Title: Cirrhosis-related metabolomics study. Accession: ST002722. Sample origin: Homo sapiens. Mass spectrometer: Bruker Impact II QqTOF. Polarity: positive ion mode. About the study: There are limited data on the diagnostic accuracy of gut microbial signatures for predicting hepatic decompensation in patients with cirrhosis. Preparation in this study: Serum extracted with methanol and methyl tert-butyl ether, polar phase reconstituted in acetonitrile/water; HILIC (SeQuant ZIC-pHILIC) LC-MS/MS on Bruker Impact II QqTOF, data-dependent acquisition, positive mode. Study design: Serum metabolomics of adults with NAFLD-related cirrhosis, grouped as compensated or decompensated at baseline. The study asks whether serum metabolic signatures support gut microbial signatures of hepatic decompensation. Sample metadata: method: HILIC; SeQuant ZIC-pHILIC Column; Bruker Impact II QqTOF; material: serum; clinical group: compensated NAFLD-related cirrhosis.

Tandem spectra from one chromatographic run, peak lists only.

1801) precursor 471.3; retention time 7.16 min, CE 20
strong (>30%): 155.0 184.1 313.3 393.2 469.3

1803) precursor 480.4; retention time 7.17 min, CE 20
strong (>30%): 104.1 184.1 480.4

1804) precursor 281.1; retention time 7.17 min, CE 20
strong (>30%): 73.0 130.1

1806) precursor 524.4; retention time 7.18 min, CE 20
strong (>30%): 104.1 184.1 522.4 524.4
weak (<5%): 86.1 105.1 185.1 186.1 341.3 504.4 506.4 507.4 521.4

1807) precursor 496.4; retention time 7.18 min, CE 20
strong (>30%): 104.1 184.1 496.3
medium (5-30%): 478.3
weak (<5%): 86.1 105.1 125.0 185.1 258.1 313.3 479.3 494.3

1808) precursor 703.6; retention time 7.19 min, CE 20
strong (>30%): 184.1 703.6
medium (5-30%): 185.1 701.6

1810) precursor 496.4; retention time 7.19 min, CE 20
strong (>30%): 104.1 184.1 496.3
medium (5-30%): 478.3
weak (<5%): 86.1 105.1 125.0 185.1 258.1 494.3

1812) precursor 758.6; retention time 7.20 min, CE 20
strong (>30%): 184.1 758.6
medium (5-30%): 756.6
weak (<5%): 185.1

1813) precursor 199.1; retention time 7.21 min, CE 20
strong (>30%): 137.1
medium (5-30%): 124.1 138.1 157.1 181.1

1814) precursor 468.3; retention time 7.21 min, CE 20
strong (>30%): 104.1 184.1 313.3 468.3
medium (5-30%): 393.2

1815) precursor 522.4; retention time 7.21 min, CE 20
strong (>30%): 104.1 184.1 520.3 522.4
medium (5-30%): 185.1
weak (<5%): 86.1 105.1 258.1 502.3 504.4 506.4

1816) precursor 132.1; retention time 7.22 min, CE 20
strong (>30%): 73.1 86.1
medium (5-30%): 114.1

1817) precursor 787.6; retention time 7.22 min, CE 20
strong (>30%): 184.1 784.6 785.6 787.6
medium (5-30%): 185.1

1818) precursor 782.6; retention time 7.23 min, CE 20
strong (>30%): 184.1 782.6
medium (5-30%): 780.6

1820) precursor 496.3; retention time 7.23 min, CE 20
strong (>30%): 104.1 184.1 496.3
medium (5-30%): 478.3
weak (<5%): 86.1 105.1 185.1 313.3 479.3 494.3

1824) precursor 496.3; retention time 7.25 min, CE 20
strong (>30%): 104.1 184.1 496.3
medium (5-30%): 478.3
weak (<5%): 86.1 105.1 185.1 258.1 313.3 479.3 494.3

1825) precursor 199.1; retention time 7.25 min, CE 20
strong (>30%): 124.1 137.1 157.1 181.1
medium (5-30%): 69.0

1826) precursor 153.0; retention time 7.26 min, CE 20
strong (>30%): 110.0 153.0

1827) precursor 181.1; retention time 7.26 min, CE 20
strong (>30%): 124.1 181.1

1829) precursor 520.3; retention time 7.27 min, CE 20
strong (>30%): 104.1 184.1 520.3
weak (<5%): 86.1 105.1 185.1 258.1 502.3 504.4 506.4 518.3

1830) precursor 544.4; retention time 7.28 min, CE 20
strong (>30%): 104.1 184.1 544.3

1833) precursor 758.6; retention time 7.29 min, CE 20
strong (>30%): 184.1 758.6
medium (5-30%): 185.1 756.6

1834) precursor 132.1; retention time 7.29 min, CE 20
strong (>30%): 73.1 86.1 114.1

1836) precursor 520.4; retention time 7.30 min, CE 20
strong (>30%): 104.1 184.1 520.3
weak (<5%): 86.1 105.1 185.1 502.3 504.4 506.4 518.3

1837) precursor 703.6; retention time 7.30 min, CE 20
strong (>30%): 184.1 703.6
medium (5-30%): 185.1 701.6

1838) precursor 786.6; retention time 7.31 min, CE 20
strong (>30%): 184.1 784.6 786.6
medium (5-30%): 783.6

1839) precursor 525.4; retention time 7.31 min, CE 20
strong (>30%): 104.1 184.1 525.4
medium (5-30%): 105.1 185.1 506.4 522.4 523.4
weak (<5%): 86.1 258.1 507.4

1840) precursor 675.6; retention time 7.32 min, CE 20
strong (>30%): 184.1 675.6

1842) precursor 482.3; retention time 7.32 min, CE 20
strong (>30%): 104.1 184.1 480.4 482.3 482.4

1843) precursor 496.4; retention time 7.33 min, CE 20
strong (>30%): 104.1 184.1 496.3
medium (5-30%): 478.3
weak (<5%): 86.1 105.1 185.1 258.1 313.3 494.3

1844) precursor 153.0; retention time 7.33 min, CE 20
strong (>30%): 110.0 153.0

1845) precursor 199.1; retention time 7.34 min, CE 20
strong (>30%): 124.1 157.1 181.1
medium (5-30%): 182.1

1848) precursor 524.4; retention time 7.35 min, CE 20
strong (>30%): 104.1 184.1 522.4 524.4
weak (<5%): 86.1 105.1 185.1 258.1 504.4 506.4 507.4 521.4

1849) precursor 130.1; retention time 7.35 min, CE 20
strong (>30%): 73.1 84.0 86.1
medium (5-30%): 114.1

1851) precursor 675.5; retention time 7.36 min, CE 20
strong (>30%): 184.1 675.6

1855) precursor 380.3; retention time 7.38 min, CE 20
strong (>30%): 264.3
medium (5-30%): 262.3 265.3

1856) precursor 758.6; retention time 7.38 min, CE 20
strong (>30%): 184.1 758.6
medium (5-30%): 185.1
weak (<5%): 756.6

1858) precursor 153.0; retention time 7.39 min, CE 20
strong (>30%): 110.0 153.0

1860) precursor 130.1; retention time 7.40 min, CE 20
strong (>30%): 84.0 86.1
medium (5-30%): 73.1 130.1

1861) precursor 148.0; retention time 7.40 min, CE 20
strong (>30%): 84.0

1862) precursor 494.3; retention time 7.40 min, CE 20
strong (>30%): 104.1 184.1
medium (5-30%): 86.1 478.3
weak (<5%): 105.1 185.1 258.1 313.3 479.3 494.3

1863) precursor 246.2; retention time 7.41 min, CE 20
strong (>30%): 246.2

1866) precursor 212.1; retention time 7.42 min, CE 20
strong (>30%): 212.1

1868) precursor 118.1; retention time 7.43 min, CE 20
strong (>30%): 118.1

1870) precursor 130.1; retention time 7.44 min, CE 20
strong (>30%): 84.0 86.1
medium (5-30%): 114.1 130.1

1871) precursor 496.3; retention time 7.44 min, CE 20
strong (>30%): 104.1 184.1 496.3
medium (5-30%): 478.3
weak (<5%): 86.1 105.1 125.0 185.1 258.1 313.3 479.3 494.3

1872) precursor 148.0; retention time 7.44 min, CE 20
strong (>30%): 84.0 85.0 102.0 130.1

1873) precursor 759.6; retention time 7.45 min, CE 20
strong (>30%): 184.1 759.6
medium (5-30%): 185.1
weak (<5%): 757.6

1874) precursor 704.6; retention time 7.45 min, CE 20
strong (>30%): 184.1
medium (5-30%): 185.1 702.6 704.6
weak (<5%): 701.6

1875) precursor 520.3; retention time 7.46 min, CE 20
strong (>30%): 104.1 184.1 520.3
medium (5-30%): 502.3
weak (<5%): 86.1 105.1 185.1 258.1 504.4 506.4 518.3

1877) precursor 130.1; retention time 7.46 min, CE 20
strong (>30%): 84.0
medium (5-30%): 73.1 86.1 114.1 130.1

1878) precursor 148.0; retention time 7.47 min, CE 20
strong (>30%): 84.0 85.0 87.0 102.0 130.1 148.0

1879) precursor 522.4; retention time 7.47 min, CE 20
strong (>30%): 104.1 184.1 520.3 522.4
medium (5-30%): 105.1 185.1
weak (<5%): 86.1 125.0 258.1 502.3 504.4 506.4

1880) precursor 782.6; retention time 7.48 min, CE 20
strong (>30%): 184.1 782.6
medium (5-30%): 780.6

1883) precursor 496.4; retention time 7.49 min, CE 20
strong (>30%): 104.1 184.1 496.3
medium (5-30%): 478.3
weak (<5%): 86.1 105.1 185.1 258.1 313.3 479.3 494.3

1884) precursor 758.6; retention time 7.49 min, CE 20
strong (>30%): 184.1 758.6
weak (<5%): 185.1 756.6

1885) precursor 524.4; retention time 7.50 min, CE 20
strong (>30%): 104.1 184.1 522.4 524.4
weak (<5%): 86.1 105.1 125.0 185.1 504.4 506.4 521.4

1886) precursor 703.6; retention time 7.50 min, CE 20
strong (>30%): 184.1 703.6
medium (5-30%): 185.1 701.6

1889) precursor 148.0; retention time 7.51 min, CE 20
strong (>30%): 76.0 84.0 85.0 87.0 102.0 105.0 130.1 131.0 148.0

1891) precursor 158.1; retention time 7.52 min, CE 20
strong (>30%): 158.1
